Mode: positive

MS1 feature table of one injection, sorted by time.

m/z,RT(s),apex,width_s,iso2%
464.219,788,1.4e1,4,-
243.892,788,2.3e1,4,-
335.272,789,1.7e1,3,-
158.009,790,1.3e1,7,-
182.973,790,3.4e1,4,-
154.972,790,1.6e1,4,-
241.891,792,2.7e1,10,-
128.955,792,1.6e1,6,-
165.988,793,2.1e1,5,-
526.438,793,1.7e1,5,-
145.959,793,2.2e1,20,-
115.969,794,3.2e1,24,-
243.887,794,2.4e1,7,-
156.996,794,1.3e1,7,-
143.968,794,4.3e1,6,-
337.284,795,4.3e1,5,-
113.968,795,3.0e1,9,-
141.988,795,2.4e1,4,-
526.429,797,1.8e1,7,-
140.961,797,1.7e1,4,-
141.962,797,3.7e1,4,-
435.257,797,1.4e1,7,-
128.957,797,1.3e1,5,-
165.992,798,2.1e1,7,-
137.969,798,1.5e1,6,-
153.968,798,1.4e1,5,-
184.993,798,5.6e1,9,-
182.971,799,3.4e1,3,-
101.073,799,2.2e1,25,-
284.914,799,1.3e1,4,-
839.505,799,2.3e1,4,-
243.890,800,3.1e1,3,-
113.969,801,2.3e1,14,-
417.246,801,2.3e1,5,-
241.897,802,2.1e1,6,-
526.444,802,1.5e1,6,-
141.987,803,2.5e1,4,-
186.982,803,3.9e1,7,-
335.267,803,2.0e1,4,-
117.963,803,1.6e1,5,-
895.444,804,1.3e1,4,-
141.963,805,2.7e1,11,-
417.256,805,1.9e1,6,-
143.964,806,4.9e1,36,-
113.017,806,3.2e1,56,-
243.888,806,2.6e1,6,-
337.283,807,5.5e1,8,-
165.985,807,1.6e1,5,-
284.918,808,1.3e1,4,-
526.437,809,1.4e1,7,-
510.298,810,2.1e1,2,-
895.422,810,1.5e1,7,-
140.999,810,3.6e1,6,-
101.075,810,1.8e1,4,-
182.969,811,3.4e1,5,-
443.336,811,2.4e1,10,-
509.299,812,5.4e1,4,-
117.966,812,1.5e1,5,-
417.243,812,1.4e1,6,-
270.600,813,1.6e1,4,-
580.226,813,1.4e1,5,-
484.275,813,1.4e1,5,-
304.978,813,2.6e1,3,-
482.411,813,1.4e1,3,-
505.264,814,5.7e1,9,-
302.984,814,4.8e1,7,-
448.268,814,3.9e1,4,-
537.195,814,2.7e1,5,-
540.201,814,2.5e1,7,-
271.095,814,2.1e1,7,-
1021.456,814,1.3e1,8,-
483.278,814,6.0e1,10,-
290.615,814,3.6e1,6,-
115.966,814,3.0e1,13,-
223.995,814,2.4e1,17,-
156.993,814,2.1e1,5,-
506.250,814,2.0e1,8,-
270.100,815,4.7e1,9,-
541.197,815,3.1e1,9,-
141.988,815,3.0e1,4,-
112.517,815,2.9e1,8,-
639.131,815,1.8e1,6,-
894.456,815,1.3e1,3,-
313.269,815,2.0e1,7,-
291.615,815,1.5e1,9,-
491.289,816,3.7e1,4,-
142.997,817,1.8e1,4,-
101.073,817,1.8e1,7,-
115.968,819,3.2e1,38,-
141.963,819,3.1e1,8,-
113.019,819,3.0e1,6,-
243.892,820,3.1e1,9,-
600.467,821,1.7e1,5,-
117.964,821,1.3e1,5,-
141.989,822,3.4e1,9,-
337.281,822,2.9e1,5,-
399.311,822,1.6e1,5,-
144.984,822,1.6e1,5,-
465.267,823,2.0e1,3,-
447.245,823,1.6e1,4,-
113.968,824,2.3e1,14,-
142.993,824,1.7e1,5,-
561.389,824,1.5e1,5,-
143.965,825,5.5e1,15,-
336.325,825,2.9e1,8,-
182.971,826,3.4e1,7,-
165.994,826,2.5e1,16,-
117.963,826,1.3e1,5,-
241.890,828,2.2e1,14,-
245.886,828,1.8e1,4,-
284.917,828,1.4e1,4,-
145.960,828,2.5e1,11,-
223.996,828,2.0e1,5,-
526.428,829,1.6e1,7,-
263.244,829,1.5e1,9,-
746.561,829,1.4e1,6,-
468.395,829,2.8e1,5,-
473.351,829,1.6e1,3,-
496.427,830,1.3e1,4,-
452.398,831,2.1e1,4,-
141.984,831,5.3e1,5,-
424.376,831,1.3e1,6,-
394.354,832,1.7e1,5,-
438.394,832,1.4e1,5,-
702.538,832,1.4e1,3,-
337.281,833,1.7e1,4,-
117.962,833,1.3e1,7,-
385.310,833,1.7e1,6,-
143.962,834,5.0e1,3,-
417.244,834,3.2e1,12,-
158.970,834,2.6e1,6,-
142.992,834,1.8e1,5,-
417.248,834,2.5e1,6,-
243.888,835,2.9e1,4,-
658.517,835,2.1e1,6,-
138.980,835,1.7e1,8,-
145.961,835,2.7e1,6,-
286.913,835,1.4e1,4,-
746.557,835,1.3e1,4,-
113.967,836,2.7e1,18,-
245.882,838,1.7e1,4,-
142.996,838,1.7e1,18,-
256.923,838,1.3e1,3,-
143.965,838,5.3e1,9,-
570.454,838,1.9e1,4,-
243.890,839,4.1e1,5,-
113.017,840,3.6e1,36,-
614.492,840,1.4e1,6,-
141.963,840,3.3e1,13,-
141.990,840,3.3e1,8,-
241.889,840,2.4e1,5,-
284.915,841,2.0e1,6,-
140.999,841,4.3e1,10,-
570.463,842,1.3e1,4,-
337.275,844,3.5e1,4,-
746.574,845,1.6e1,6,-
355.289,845,1.4e1,6,-
263.237,845,2.0e1,3,-
158.966,845,2.0e1,5,-
182.967,846,3.5e1,5,-
333.155,849,3.8e1,3,-
261.228,849,2.8e1,4,-
113.969,849,2.3e1,6,-
702.559,849,1.6e1,4,-
443.343,849,1.6e1,4,-
452.409,849,1.5e1,5,-
125.977,850,1.4e1,7,-
145.958,850,2.5e1,12,-
417.253,851,1.9e1,3,-
438.390,851,1.5e1,4,-
243.890,851,3.8e1,21,-
101.074,851,2.4e1,18,-
154.971,851,1.4e1,5,-
117.963,852,1.4e1,10,-
532.411,853,6.3e1,7,-
728.501,853,4.6e1,8,-
385.197,853,3.4e1,3,-
658.524,853,1.7e1,8,-
739.435,853,1.5e1,5,-
384.196,853,6.0e1,3,-
765.412,853,1.3e1,4,-
466.442,853,1.3e1,3,-
271.091,854,2.8e1,5,-
498.325,854,2.3e1,5,-
113.967,854,2.3e1,6,-
614.501,854,1.7e1,5,-
182.966,855,3.7e1,7,-
245.888,855,2.0e1,4,-
570.462,855,1.8e1,7,-
142.995,855,1.8e1,6,-
487.367,855,1.4e1,5,-
140.999,856,4.1e1,6,-
433.247,856,2.4e1,7,-
141.988,857,4.2e1,4,-
352.327,857,1.3e1,4,-
355.291,858,5.3e1,3,-
337.280,858,4.9e1,3,-
113.966,858,2.2e1,6,-
615.410,858,2.0e1,5,-
223.995,858,3.4e1,25,-
138.982,858,1.5e1,5,-
599.416,859,2.9e1,3,-
526.441,859,1.8e1,4,-
141.002,859,4.2e1,7,-
142.999,860,1.9e1,4,-
241.891,861,2.7e1,3,-
143.964,861,5.3e1,25,-
243.895,861,3.5e1,5,-
141.965,862,3.5e1,5,-
417.247,862,1.3e1,5,-
101.510,862,1.3e1,5,-
145.960,862,2.4e1,9,-
144.982,862,1.7e1,5,-
542.207,862,1.3e1,2,-
141.988,863,4.1e1,5,-
443.343,863,2.3e1,7,-
165.993,863,1.9e1,10,-
117.962,863,1.7e1,8,-
536.192,863,2.4e1,4,-
566.568,865,1.6e1,5,-
158.970,865,1.6e1,9,-
269.102,866,2.8e1,5,-
506.258,866,3.9e1,3,-
145.962,866,2.1e1,7,-
640.117,866,1.9e1,8,-
391.234,866,1.3e1,4,-
290.613,867,5.9e1,9,-
578.192,867,3.3e1,4,-
433.241,867,2.3e1,7,-
241.890,867,1.6e1,3,-
270.601,868,4.8e1,7,-
449.260,868,4.8e1,8,-
143.968,868,3.9e1,3,-
502.227,868,3.6e1,5,-
291.612,868,3.3e1,3,-
987.527,869,4.8e1,6,-
510.242,869,1.7e1,4,-
304.980,869,1.6e1,7,-
780.839,869,1.3e1,5,-
141.984,869,4.6e1,9,-
639.131,869,3.7e1,11,-
512.230,869,3.1e1,9,-
223.992,869,2.6e1,7,-
539.694,869,1.8e1,7,-
578.204,870,4.3e1,12,-
511.231,870,6.0e1,10,-
537.198,870,6.0e1,12,-
502.223,870,5.5e1,6,-
1021.463,870,5.2e1,11,-
367.195,870,2.0e1,3,-
619.121,870,1.7e1,6,-
580.581,870,1.3e1,5,-
537.194,871,5.0e1,10,-
1019.464,871,2.1e1,3,-
780.318,871,1.9e1,6,-
503.721,871,1.4e1,7,-
1021.480,871,5.6e1,6,-
272.099,871,2.0e1,9,-
113.018,872,3.8e1,29,-
338.346,872,1.5e1,20,-
182.966,872,3.8e1,5,-
763.471,872,3.7e1,4,-
291.611,872,2.4e1,6,-
144.986,872,1.7e1,7,-
302.980,873,3.8e1,9,-
540.686,873,2.2e1,11,-
300.984,873,1.6e1,3,-
223.996,873,3.0e1,5,-
758.532,873,2.3e1,4,-
507.268,873,1.4e1,11,-
606.590,873,1.3e1,5,-
449.265,874,4.1e1,7,-
536.189,874,3.3e1,6,-
1021.452,874,2.7e1,4,-
433.242,874,2.1e1,10,-
543.189,874,1.7e1,3,-
494.470,874,1.7e1,12,-
433.235,875,2.4e1,6,-
1022.486,875,1.9e1,3,-
141.960,875,2.6e1,4,-
552.558,875,1.9e1,4,-
512.232,875,1.8e1,4,-
538.195,876,1.9e1,3,-
243.890,876,4.3e1,5,-
641.121,876,2.5e1,5,-
271.602,876,2.1e1,5,-
580.222,876,1.7e1,4,-
313.910,876,1.5e1,4,-
616.589,877,1.3e1,4,-
141.988,877,3.8e1,8,-
594.608,877,1.5e1,8,-
584.477,878,1.4e1,7,-
576.551,878,1.3e1,5,-
142.998,878,2.0e1,10,-
522.510,878,1.9e1,6,-
443.342,878,1.4e1,6,-
165.996,879,2.0e1,7,-
592.587,879,1.4e1,5,-
604.590,879,1.3e1,7,-
182.970,879,3.8e1,5,-
608.618,879,1.4e1,4,-
512.224,879,1.4e1,6,-
590.569,879,1.4e1,4,-
638.320,880,5.1e1,4,-
494.482,880,1.7e1,7,-
520.501,880,1.5e1,5,-
114.017,880,1.3e1,3,-
731.437,880,3.3e1,9,-
144.992,880,1.7e1,4,-
466.442,880,1.5e1,2,-
492.472,881,1.4e1,5,-
529.395,881,4.6e1,5,-
726.484,881,2.5e1,9,-
245.889,881,1.7e1,4,-
497.321,881,1.6e1,2,-
383.191,882,1.9e1,6,-
506.477,882,1.7e1,4,-
313.909,882,1.4e1,3,-
223.994,882,2.9e1,4,-
115.970,882,2.4e1,6,-
534.514,882,1.7e1,4,-
582.601,882,1.3e1,13,-
568.578,882,1.3e1,6,-
526.541,883,1.7e1,4,-
564.553,883,1.4e1,9,-
732.448,883,1.4e1,7,-
496.491,883,2.5e1,3,-
578.574,883,1.7e1,11,-
141.988,884,4.6e1,5,-
467.275,884,4.3e1,13,-
144.987,884,2.1e1,7,-
140.999,885,5.0e1,6,-
546.504,885,1.4e1,6,-
620.623,885,1.4e1,8,-
284.920,885,3.9e1,10,-
182.966,886,4.7e1,8,-
448.269,886,3.4e1,3,-
540.195,886,1.6e1,4,-
540.553,886,1.6e1,10,-
529.412,887,2.1e1,4,-
606.600,887,2.0e1,6,-
456.452,887,1.4e1,6,-
313.916,887,1.6e1,6,-
541.220,888,5.7e1,3,-
270.097,888,2.9e1,3,-
520.498,888,1.7e1,7,-
637.328,888,1.3e1,5,-
154.974,888,1.3e1,5,-
494.480,888,1.7e1,6,-
546.507,888,1.5e1,3,-
448.260,889,2.5e1,3,-
144.983,889,1.9e1,5,-
673.431,889,1.8e1,2,-
286.915,889,1.4e1,6,-
512.528,889,1.3e1,6,-
314.285,889,4.8e1,14,-
506.469,889,2.1e1,4,-
313.908,889,1.6e1,4,-
498.513,889,1.4e1,6,-
540.566,890,1.6e1,4,44
554.586,890,1.4e1,3,-
586.548,890,1.4e1,3,-
504.461,890,1.4e1,3,-
485.295,890,2.9e1,3,-
245.884,890,2.8e1,6,-
536.532,890,1.7e1,7,-
560.534,890,1.4e1,4,-
543.207,891,2.8e1,11,-
449.277,891,2.8e1,4,-
256.928,891,1.8e1,6,-
291.616,891,1.8e1,9,-
542.208,891,1.6e1,7,-
610.636,891,1.8e1,3,-
580.224,891,1.5e1,9,-
582.591,892,2.5e1,4,-
113.966,892,1.8e1,7,-
508.286,892,1.7e1,5,-
564.557,892,1.5e1,6,-
453.781,892,1.5e1,3,-
687.138,892,1.3e1,4,-
535.507,892,1.3e1,5,-
302.983,892,4.4e1,9,-
539.202,892,3.1e1,7,-
604.594,892,1.8e1,6,-
186.986,893,4.6e1,12,-
534.506,893,2.1e1,4,-
634.625,893,1.6e1,6,-
636.642,893,1.6e1,3,-
101.508,893,1.3e1,19,-
580.590,894,2.8e1,15,-
578.570,894,2.2e1,9,-
580.224,894,1.5e1,9,-
552.571,895,2.1e1,3,-
505.259,895,1.9e1,6,-
538.207,895,1.5e1,5,-
182.968,895,5.0e1,5,-
467.286,896,5.3e1,10,-
505.268,896,2.2e1,8,-
548.522,896,1.9e1,6,-
241.893,897,3.7e1,7,-
